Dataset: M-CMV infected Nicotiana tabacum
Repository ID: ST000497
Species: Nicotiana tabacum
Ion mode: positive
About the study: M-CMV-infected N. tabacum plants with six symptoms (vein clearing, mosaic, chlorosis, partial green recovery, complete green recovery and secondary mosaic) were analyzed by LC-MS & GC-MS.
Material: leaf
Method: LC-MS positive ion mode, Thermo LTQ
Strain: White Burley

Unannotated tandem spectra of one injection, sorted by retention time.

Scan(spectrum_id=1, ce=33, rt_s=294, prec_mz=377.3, ms2=[(219.2,10.5),(341.4,4.9),(359.3,100.0),(360.3,13.0)])

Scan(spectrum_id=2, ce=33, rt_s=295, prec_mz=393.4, ms2=[(361.3,100.0),(362.3,19.0)])

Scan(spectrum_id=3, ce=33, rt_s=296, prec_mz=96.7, ms2=[(95.9,100.0),(96.8,54.4)])

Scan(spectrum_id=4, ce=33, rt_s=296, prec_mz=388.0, ms2=[(211.2,9.3),(240.9,10.0),(244.0,10.9),(265.1,22.2),(269.1,12.9),(271.3,14.6),(281.1,35.2),(287.2,25.5),(313.4,12.0),(329.4,12.9),(341.1,37.6),(342.3,17.2),(343.5,13.0),(349.4,21.5),(350.3,17.1),(351.3,27.7),(352.3,13.9),(355.2,20.0),(356.6,23.9),(369.2,100.0),(370.1,76.7),(371.4,47.3)])

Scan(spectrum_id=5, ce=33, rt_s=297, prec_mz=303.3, ms2=[(161.2,4.2),(177.2,11.4),(187.1,6.1),(225.1,4.2),(227.2,6.0),(245.3,5.3),(259.2,6.1),(267.3,20.9),(285.3,100.0)])

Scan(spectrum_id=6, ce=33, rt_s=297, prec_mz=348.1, ms2=[(195.0,17.3),(212.9,100.0),(295.2,18.7),(312.9,10.5)])

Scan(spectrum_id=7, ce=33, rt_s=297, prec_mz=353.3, ms2=[(235.3,33.0),(236.3,4.4),(253.1,10.0),(317.4,10.7),(325.1,50.1),(326.4,10.4),(335.3,100.0),(336.4,14.5)])

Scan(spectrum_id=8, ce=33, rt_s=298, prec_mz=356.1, ms2=[(161.2,8.8),(179.1,4.5),(195.0,18.1),(196.9,81.9),(302.4,4.2),(303.3,4.2),(319.4,12.2),(320.2,100.0),(321.3,36.6),(327.3,11.5),(337.4,8.6),(338.2,8.5)])

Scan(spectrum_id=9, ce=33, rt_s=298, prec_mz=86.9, ms2=[(85.9,57.0),(86.9,100.0)])

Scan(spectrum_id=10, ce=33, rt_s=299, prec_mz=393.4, ms2=[(361.4,100.0),(362.4,20.9)])

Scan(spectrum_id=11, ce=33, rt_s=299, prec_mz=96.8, ms2=[(68.9,1.1),(96.9,100.0)])

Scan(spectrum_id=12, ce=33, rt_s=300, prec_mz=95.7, ms2=[(95.1,56.2),(95.9,100.0)])

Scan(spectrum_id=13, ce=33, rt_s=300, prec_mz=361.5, ms2=[(219.1,100.0),(220.1,11.0),(343.3,56.9),(344.3,11.9)])

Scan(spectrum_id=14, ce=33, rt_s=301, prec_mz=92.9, ms2=[(60.3,1.6),(61.1,5.0),(93.0,100.0)])

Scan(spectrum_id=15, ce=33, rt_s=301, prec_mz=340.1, ms2=[(195.1,5.5),(196.1,8.4),(197.0,15.3),(198.1,29.9),(265.3,5.8),(303.3,7.9),(304.2,14.9),(305.3,12.5),(307.3,6.5),(321.2,42.2),(322.4,31.2),(323.2,100.0),(325.1,8.2)])

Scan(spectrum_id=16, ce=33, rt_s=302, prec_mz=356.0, ms2=[(161.1,7.9),(195.2,16.0),(197.0,100.0),(303.2,18.6),(321.4,15.2),(338.1,60.6)])

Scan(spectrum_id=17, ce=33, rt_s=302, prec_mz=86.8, ms2=[(69.0,0.8),(86.9,100.0)])

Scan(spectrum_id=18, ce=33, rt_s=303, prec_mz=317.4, ms2=[(149.1,6.7),(175.0,12.6),(211.2,5.7),(215.1,4.8),(243.3,6.1),(253.1,20.0),(261.2,8.7),(271.3,100.0),(272.3,8.7),(298.6,7.9),(299.3,21.9)])

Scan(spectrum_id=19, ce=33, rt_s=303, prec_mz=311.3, ms2=[(237.1,30.1),(255.0,44.1),(293.1,100.0),(294.3,4.9)])

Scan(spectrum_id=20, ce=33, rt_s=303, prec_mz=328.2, ms2=[(275.2,27.0),(293.2,100.0)])

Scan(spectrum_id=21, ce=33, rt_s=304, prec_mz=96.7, ms2=[(96.0,100.0),(96.9,43.0)])

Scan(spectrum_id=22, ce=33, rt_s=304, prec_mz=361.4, ms2=[(219.2,100.0),(220.3,11.5),(289.2,4.3),(343.2,54.9),(344.4,13.6)])

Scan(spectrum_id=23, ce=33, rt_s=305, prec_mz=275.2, ms2=[(119.0,16.3),(123.1,8.1),(133.1,11.7),(135.1,5.9),(137.2,6.9),(145.1,5.1),(147.0,6.7),(157.1,5.9),(159.1,12.0),(173.0,20.1),(175.1,5.2),(183.3,9.8),(187.2,8.7),(191.1,6.1),(197.2,5.2),(199.2,9.2),(201.2,8.2),(213.3,15.1),(217.1,6.0),(219.2,6.8),(239.3,34.4),(257.2,100.0)])

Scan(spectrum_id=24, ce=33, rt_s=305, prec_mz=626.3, ms2=[(239.1,5.0),(253.1,4.2),(340.9,20.3),(428.2,7.1),(429.0,100.0)])

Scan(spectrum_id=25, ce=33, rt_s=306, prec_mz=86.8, ms2=[(69.0,0.4),(86.8,100.0)])

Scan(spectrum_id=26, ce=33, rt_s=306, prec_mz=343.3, ms2=[(189.0,26.8),(245.2,12.9),(283.3,10.2),(297.3,4.9),(307.3,9.1),(310.9,10.1),(313.4,8.2),(324.5,12.7),(325.4,100.0),(326.3,20.3)])

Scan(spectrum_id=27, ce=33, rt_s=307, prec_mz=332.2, ms2=[(149.1,12.1),(314.9,100.0)])

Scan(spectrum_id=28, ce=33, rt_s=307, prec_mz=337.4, ms2=[(137.2,10.8),(179.3,14.4),(205.5,12.5),(216.0,8.5),(223.1,9.6),(225.0,9.2),(237.0,9.6),(276.7,21.2),(277.3,93.7),(283.4,18.9),(292.1,27.1),(300.1,13.0),(301.3,46.4),(303.8,22.0),(305.3,38.5),(306.3,25.4),(306.9,13.8),(318.1,46.1),(319.2,100.0),(321.4,9.1),(322.5,14.6),(331.3,13.0)])

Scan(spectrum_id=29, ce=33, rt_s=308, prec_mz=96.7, ms2=[(68.9,1.3),(96.9,100.0)])

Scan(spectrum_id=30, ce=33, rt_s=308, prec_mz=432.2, ms2=[(415.2,100.0)])

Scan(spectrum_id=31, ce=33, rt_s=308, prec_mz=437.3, ms2=[(209.1,4.6),(303.2,100.0),(304.0,16.2),(377.3,4.5),(391.2,5.2),(405.6,4.4),(407.3,6.9),(418.5,22.6),(419.2,28.3),(420.4,6.1)])

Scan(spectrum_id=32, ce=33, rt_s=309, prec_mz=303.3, ms2=[(121.0,4.2),(161.2,5.9),(163.2,9.3),(175.1,4.0),(177.1,4.2),(179.0,4.2),(181.1,4.9),(227.1,14.5),(229.2,5.1),(243.4,6.9),(245.2,9.7),(257.2,12.9),(267.3,18.9),(285.3,100.0)])

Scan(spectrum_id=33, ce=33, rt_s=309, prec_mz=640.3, ms2=[(253.2,7.7),(340.9,6.9),(355.0,11.7),(442.1,4.8),(442.9,100.0)])

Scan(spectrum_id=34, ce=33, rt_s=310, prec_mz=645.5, ms2=[(483.4,100.0),(484.4,19.2)])

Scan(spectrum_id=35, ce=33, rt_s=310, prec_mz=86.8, ms2=[(68.9,0.3),(86.8,100.0)])

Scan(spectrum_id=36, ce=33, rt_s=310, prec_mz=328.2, ms2=[(155.0,17.2),(171.1,7.0),(173.1,17.1),(235.3,10.1),(239.3,15.6),(257.2,16.1),(275.2,100.0),(293.2,34.0),(310.2,4.8)])

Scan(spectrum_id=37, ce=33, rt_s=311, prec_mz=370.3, ms2=[(161.1,6.4),(195.1,7.0),(197.0,47.6),(285.3,6.1),(303.2,100.0),(321.3,8.2),(331.3,6.1),(335.2,4.3),(337.6,4.1),(338.2,12.7)])

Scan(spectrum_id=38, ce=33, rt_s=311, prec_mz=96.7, ms2=[(95.8,100.0),(96.9,43.5)])

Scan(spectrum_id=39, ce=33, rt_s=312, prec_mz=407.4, ms2=[(375.4,100.0),(376.3,19.8)])

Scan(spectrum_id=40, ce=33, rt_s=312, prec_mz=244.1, ms2=[(151.1,4.2),(153.0,17.4),(190.5,13.6),(191.1,100.0),(207.9,12.4),(209.2,8.4),(225.8,31.1)])

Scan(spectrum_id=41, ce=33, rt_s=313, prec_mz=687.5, ms2=[(381.2,5.3),(483.3,100.0),(484.3,20.4)])

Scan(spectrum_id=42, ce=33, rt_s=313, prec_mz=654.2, ms2=[(253.1,9.5),(354.9,19.3),(457.0,100.0)])

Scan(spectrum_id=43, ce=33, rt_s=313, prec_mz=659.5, ms2=[(395.2,5.3),(497.4,100.0),(498.4,22.3)])

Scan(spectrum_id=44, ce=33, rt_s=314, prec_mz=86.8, ms2=[(68.9,0.3),(86.9,100.0)])

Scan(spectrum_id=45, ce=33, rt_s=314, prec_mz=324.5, ms2=[(99.9,26.0),(113.0,7.8),(207.3,4.2),(220.2,4.3),(221.2,8.2),(235.2,4.3),(239.3,5.7),(243.2,4.6),(244.2,6.7),(258.3,4.2),(261.3,6.8),(262.4,7.0),(280.3,10.4),(286.3,6.7),(287.4,16.6),(288.4,20.7),(304.4,4.3),(305.4,33.1),(306.4,100.0),(307.5,14.0)])

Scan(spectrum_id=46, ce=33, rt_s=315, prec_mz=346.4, ms2=[(199.1,5.0),(205.3,25.3),(217.2,7.6),(219.4,14.7),(221.4,8.6),(240.1,26.5),(241.1,6.3),(242.4,25.5),(251.2,4.6),(256.2,6.9),(297.1,12.1),(299.9,18.6),(301.4,20.2),(303.4,32.0),(310.4,15.3),(311.4,35.7),(313.1,25.3),(317.3,9.1),(327.4,100.0),(328.5,37.0),(329.1,39.6),(346.3,27.3)])

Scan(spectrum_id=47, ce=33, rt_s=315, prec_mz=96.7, ms2=[(95.9,100.0),(96.8,33.2)])

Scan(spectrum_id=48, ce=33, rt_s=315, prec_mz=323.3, ms2=[(100.0,22.4),(113.0,6.0),(218.3,4.2),(220.3,7.5),(221.1,8.3),(235.0,5.7),(239.3,4.5),(243.4,5.3),(244.2,5.9),(258.4,6.7),(259.3,5.0),(260.5,4.4),(261.4,7.2),(262.4,7.6),(277.3,4.4),(280.3,8.5),(286.4,11.5),(287.4,28.6),(288.4,15.9),(304.4,20.6),(305.3,71.0),(306.4,100.0)])

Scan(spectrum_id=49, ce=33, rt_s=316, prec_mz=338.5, ms2=[(149.0,5.7),(163.2,4.8),(177.1,4.4),(212.2,5.3),(226.3,5.9),(240.3,7.6),(254.2,6.3),(268.3,7.2),(282.3,4.3),(303.4,70.7),(304.5,12.4),(321.4,100.0),(322.5,14.8)])

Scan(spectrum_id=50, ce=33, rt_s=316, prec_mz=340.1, ms2=[(177.1,6.1),(203.2,9.2),(221.3,4.0),(229.2,5.4),(243.1,13.7),(261.2,33.3),(269.2,13.4),(287.3,48.8),(304.3,50.2),(305.4,12.1),(312.3,5.3),(321.6,27.3),(322.3,100.0),(323.4,8.0)])

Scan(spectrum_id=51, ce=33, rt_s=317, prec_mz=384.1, ms2=[(161.1,11.2),(194.9,15.8),(197.1,56.2),(285.3,8.8),(303.2,100.0),(321.3,6.7),(338.1,12.6)])

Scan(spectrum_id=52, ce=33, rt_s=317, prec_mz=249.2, ms2=[(193.2,100.0),(194.1,8.7)])

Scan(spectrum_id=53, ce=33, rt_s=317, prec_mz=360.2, ms2=[(163.0,18.8),(342.2,15.0),(343.0,100.0)])

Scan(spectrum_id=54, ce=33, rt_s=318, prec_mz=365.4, ms2=[(243.0,100.0),(244.2,10.4),(347.1,8.2)])

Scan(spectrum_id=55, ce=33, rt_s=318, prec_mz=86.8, ms2=[(85.9,8.5),(86.9,100.0)])

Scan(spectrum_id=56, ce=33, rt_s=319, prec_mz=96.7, ms2=[(95.9,100.0),(96.9,38.8)])

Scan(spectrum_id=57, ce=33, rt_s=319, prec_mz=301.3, ms2=[(171.0,8.6),(245.1,100.0),(246.2,10.7),(255.1,6.4),(283.0,7.2)])

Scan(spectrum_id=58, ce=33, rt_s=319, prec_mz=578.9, ms2=[(301.1,100.0)])

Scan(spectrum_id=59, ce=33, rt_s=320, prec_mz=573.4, ms2=[(293.3,47.5),(294.3,66.8),(295.3,100.0),(299.4,22.0),(301.3,73.2),(383.5,76.2),(437.4,65.2),(487.9,26.2),(504.4,41.2),(505.5,49.5),(506.5,21.2),(513.4,19.4),(526.6,21.4),(527.6,54.9),(529.4,28.4),(537.6,25.5),(540.8,28.4),(541.7,76.0),(542.6,26.9),(553.3,20.0),(554.9,90.9),(555.6,90.8)])

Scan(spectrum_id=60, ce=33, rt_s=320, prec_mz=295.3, ms2=[(91.1,5.4),(147.1,7.2),(169.1,4.4),(193.3,6.7),(207.0,4.0),(217.1,5.3),(221.2,10.9),(227.0,100.0),(231.3,6.4),(232.9,37.9),(238.2,6.4),(241.1,6.1),(248.3,6.0),(249.4,13.4),(250.8,45.1),(259.2,17.1),(263.2,22.6),(266.2,7.8),(276.3,55.8),(277.3,97.4),(278.3,7.5)])

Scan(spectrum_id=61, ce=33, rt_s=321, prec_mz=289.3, ms2=[(106.1,6.5),(215.2,9.4),(221.1,5.4),(231.3,6.1),(270.4,17.6),(271.2,100.0)])

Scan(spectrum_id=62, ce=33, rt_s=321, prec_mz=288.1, ms2=[(106.1,6.4),(125.0,14.7),(161.1,9.9),(163.1,5.1),(199.2,7.7),(203.0,7.3),(213.2,6.3),(219.0,4.6),(221.0,8.3),(227.1,7.5),(229.3,13.9),(231.0,22.9),(232.2,4.6),(241.2,12.8),(243.2,8.5),(245.2,15.5),(246.3,4.4),(258.1,9.4),(259.2,7.3),(269.3,100.0),(270.4,40.2),(271.3,15.5)])

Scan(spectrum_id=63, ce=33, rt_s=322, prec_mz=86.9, ms2=[(86.5,37.3),(87.1,100.0)])
